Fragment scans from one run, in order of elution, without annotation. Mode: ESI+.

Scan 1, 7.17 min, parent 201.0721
81.936; 26 | 153.963; 119 | 168.126; 145 | 183.063; 73 | 201.070; 999

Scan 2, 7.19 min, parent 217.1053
180.960; 85 | 217.104; 999

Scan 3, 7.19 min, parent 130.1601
85.041; 164 | 89.069; 265 | 130.158; 999

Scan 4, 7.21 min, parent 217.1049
80.947; 244 | 152.952; 217 | 188.142; 192 | 197.927; 264 | 200.929; 214
217.107; 999

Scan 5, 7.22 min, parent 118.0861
117.119; 47 | 118.085; 999

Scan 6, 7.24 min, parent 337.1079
151.978; 70 | 220.956; 379 | 316.879; 507 | 318.921; 203 | 326.917; 269
337.107; 999

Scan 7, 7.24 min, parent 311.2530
85.103; 116 | 99.983; 135 | 180.065; 95 | 197.069; 158 | 197.812; 35
227.099; 169 | 268.293; 113 | 289.942; 129 | 293.191; 180 | 294.931; 116
306.974; 142 | 311.256; 999

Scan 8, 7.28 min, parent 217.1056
136.938; 24 | 142.084; 73 | 176.953; 67 | 201.081; 65 | 217.102; 999

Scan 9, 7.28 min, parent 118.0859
78.351; 44 | 100.026; 132 | 118.087; 999

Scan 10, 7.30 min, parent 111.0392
78.001; 506 | 97.028; 999 | 105.018; 484

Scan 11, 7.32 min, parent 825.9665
203.123; 381 | 263.909; 527 | 293.886; 482 | 419.825; 457 | 469.914; 291
484.800; 336 | 514.735; 291 | 581.905; 281 | 581.936; 261 | 645.713; 311
711.733; 321 | 733.626; 261 | 763.214; 397 | 825.959; 999

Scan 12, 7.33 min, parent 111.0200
88.021; 999 | 88.999; 289 | 97.030; 587 | 98.011; 470 | 104.115; 539
105.020; 636 | 106.014; 544 | 109.020; 397

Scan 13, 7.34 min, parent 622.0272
228.913; 382 | 263.884; 405 | 269.998; 350 | 289.925; 230 | 310.937; 451
311.969; 561 | 414.943; 599 | 478.775; 382 | 505.715; 203 | 506.807; 198
542.017; 331 | 556.739; 193 | 602.769; 221 | 622.025; 999

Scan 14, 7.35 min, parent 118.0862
86.308; 17 | 88.272; 17 | 108.512; 34 | 110.350; 11 | 118.086; 999

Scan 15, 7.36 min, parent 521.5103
95.010; 484 | 165.872; 196 | 223.959; 217 | 313.040; 170 | 321.931; 248
340.874; 277 | 443.505; 251 | 490.819; 186 | 498.496; 361 | 507.492; 999
508.011; 337 | 508.508; 194 | 518.474; 306 | 519.513; 217

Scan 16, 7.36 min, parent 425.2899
201.814; 34 | 239.124; 114 | 372.841; 66 | 387.761; 152 | 390.853; 70
421.251; 54 | 423.382; 118 | 425.288; 999

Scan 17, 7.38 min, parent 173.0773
101.073; 199 | 131.160; 53 | 142.981; 369 | 173.078; 999

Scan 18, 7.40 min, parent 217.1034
80.952; 116 | 151.939; 67 | 199.133; 40 | 200.927; 21 | 217.104; 999

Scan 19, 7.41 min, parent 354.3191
125.031; 944 | 149.116; 590 | 209.804; 157 | 241.933; 999 | 284.966; 606
325.152; 409 | 331.283; 527 | 331.317; 149 | 352.030; 134 | 352.652; 283
354.323; 582

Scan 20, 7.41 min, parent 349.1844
152.100; 239 | 205.123; 162 | 227.917; 280 | 276.853; 221 | 299.837; 183
306.837; 106 | 313.234; 180 | 322.907; 160 | 331.294; 286 | 332.142; 171
332.313; 174 | 347.158; 110 | 349.184; 999

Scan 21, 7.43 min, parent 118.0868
118.032; 172 | 118.086; 999

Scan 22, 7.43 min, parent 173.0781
90.057; 202 | 95.045; 46 | 156.956; 188 | 173.076; 999

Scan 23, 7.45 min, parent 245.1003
243.213; 171 | 245.099; 999

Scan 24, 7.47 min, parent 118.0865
118.086; 999

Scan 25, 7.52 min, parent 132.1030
99.860; 147 | 113.026; 465 | 115.963; 730 | 116.972; 490 | 132.099; 999

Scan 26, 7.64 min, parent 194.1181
94.901; 224 | 133.943; 396 | 135.044; 172 | 135.929; 184 | 156.971; 245
174.969; 55 | 194.118; 999

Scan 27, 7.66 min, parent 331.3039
130.851; 48 | 131.094; 48 | 134.851; 51 | 150.104; 184 | 161.093; 277
183.977; 51 | 186.993; 213 | 276.915; 242 | 290.041; 165 | 313.287; 168
314.295; 306 | 329.205; 296 | 329.231; 149 | 331.306; 999

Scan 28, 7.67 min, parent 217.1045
142.400; 40 | 174.973; 151 | 192.980; 25 | 217.105; 999

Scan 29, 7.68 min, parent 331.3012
93.036; 397 | 131.089; 221 | 214.879; 288 | 232.093; 71 | 266.931; 273
285.262; 318 | 308.911; 352 | 313.219; 254 | 314.289; 116 | 329.149; 277
331.302; 999

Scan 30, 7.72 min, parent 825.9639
234.919; 181 | 280.938; 287 | 287.210; 243 | 311.291; 186 | 334.845; 219
335.906; 204 | 581.939; 235 | 596.661; 157 | 624.752; 196 | 713.048; 137
751.774; 132 | 778.706; 142 | 790.683; 240 | 825.961; 999

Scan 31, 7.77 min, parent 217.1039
132.008; 234 | 136.098; 312 | 173.064; 195 | 175.082; 237 | 185.959; 39
217.104; 999

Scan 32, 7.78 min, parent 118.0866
102.424; 44 | 118.086; 999

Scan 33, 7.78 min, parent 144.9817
121.965; 999 | 122.887; 94 | 135.969; 333

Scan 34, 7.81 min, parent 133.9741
115.966; 194 | 133.975; 999

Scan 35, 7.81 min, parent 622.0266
166.086; 190 | 240.851; 182 | 314.277; 185 | 316.952; 150 | 331.216; 187
331.949; 153 | 415.984; 280 | 430.742; 167 | 541.021; 212 | 545.006; 172
558.018; 167 | 558.862; 212 | 611.307; 180 | 622.026; 999

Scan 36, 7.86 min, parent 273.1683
139.133; 999 | 231.804; 263 | 231.949; 933 | 233.850; 789 | 253.903; 736

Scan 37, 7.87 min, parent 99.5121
97.953; 999

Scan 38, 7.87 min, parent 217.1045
171.943; 82 | 176.954; 88 | 199.987; 22 | 200.927; 91 | 217.105; 999

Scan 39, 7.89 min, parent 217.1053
131.975; 82 | 134.933; 144 | 215.124; 66 | 217.105; 999

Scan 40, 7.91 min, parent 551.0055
115.965; 407 | 117.958; 407 | 294.927; 319 | 320.880; 342 | 471.989; 490
502.765; 305 | 526.772; 305 | 527.990; 527 | 536.991; 999 | 537.501; 791
540.501; 615 | 540.990; 319 | 545.891; 453 | 546.954; 342

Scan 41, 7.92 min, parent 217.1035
189.103; 173 | 217.104; 999

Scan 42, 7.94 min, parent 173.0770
151.949; 168 | 173.077; 999

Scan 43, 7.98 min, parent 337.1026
132.974; 96 | 142.914; 29 | 183.106; 29 | 200.948; 107 | 244.851; 113
258.021; 27 | 291.708; 27 | 294.315; 108 | 337.103; 999

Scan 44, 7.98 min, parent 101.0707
87.687; 50 | 101.071; 999

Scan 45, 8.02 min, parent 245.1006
118.045; 32 | 204.193; 36 | 226.908; 86 | 238.904; 124 | 245.097; 999

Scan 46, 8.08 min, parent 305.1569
89.059; 67 | 164.000; 102 | 204.857; 68 | 222.868; 122 | 227.860; 88
245.879; 101 | 251.054; 21 | 262.100; 23 | 263.884; 80 | 283.903; 160
286.966; 60 | 303.142; 83 | 303.189; 129 | 305.159; 999

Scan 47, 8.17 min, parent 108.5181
86.507; 982 | 94.859; 156 | 98.510; 836 | 99.513; 999 | 106.027; 704
108.516; 859

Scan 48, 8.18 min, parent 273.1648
98.961; 219 | 155.997; 40 | 215.889; 75 | 249.957; 110 | 256.207; 102
271.144; 256 | 273.168; 999

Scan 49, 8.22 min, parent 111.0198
79.019; 904 | 88.006; 319 | 98.964; 591 | 100.015; 999 | 101.082; 136
106.017; 918 | 109.017; 673

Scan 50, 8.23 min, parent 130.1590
100.014; 341 | 118.023; 272 | 130.158; 999

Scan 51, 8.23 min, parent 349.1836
179.095; 291 | 324.100; 233 | 331.302; 999 | 332.303; 230 | 333.304; 188
347.172; 142 | 347.282; 138

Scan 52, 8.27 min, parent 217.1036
80.949; 112 | 131.041; 20 | 165.873; 20 | 217.103; 999

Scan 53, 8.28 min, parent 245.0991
181.976; 106 | 203.129; 182 | 206.040; 193 | 212.244; 316 | 227.142; 144
245.099; 999

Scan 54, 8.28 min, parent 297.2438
140.167; 151 | 161.014; 325 | 172.115; 539 | 184.891; 666 | 236.896; 468
252.874; 999 | 264.918; 611

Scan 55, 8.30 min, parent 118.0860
108.519; 134 | 118.086; 999

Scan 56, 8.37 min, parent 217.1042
80.961; 151 | 174.964; 149 | 217.104; 999

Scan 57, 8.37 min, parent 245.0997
200.984; 208 | 212.138; 169 | 226.132; 50 | 245.097; 999

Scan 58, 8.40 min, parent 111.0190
99.512; 999 | 99.718; 29 | 108.517; 689 | 108.616; 52 | 108.674; 72
109.514; 197

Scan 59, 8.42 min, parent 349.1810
101.062; 138 | 241.212; 210 | 255.242; 218 | 309.885; 290 | 310.909; 141
314.971; 49 | 325.921; 154 | 329.890; 156 | 333.138; 174 | 333.290; 97
347.165; 110 | 349.181; 999

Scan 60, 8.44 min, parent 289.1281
139.042; 424 | 146.991; 378 | 175.109; 409 | 176.925; 355 | 243.116; 201
265.876; 42 | 265.975; 251 | 282.902; 197 | 284.934; 324 | 287.158; 324
289.128; 999

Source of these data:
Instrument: maXis
Sample: method: C18 reverse phase, ESI positive, maXis; run type: pooled QC
Dataset: Shiseido skin samples
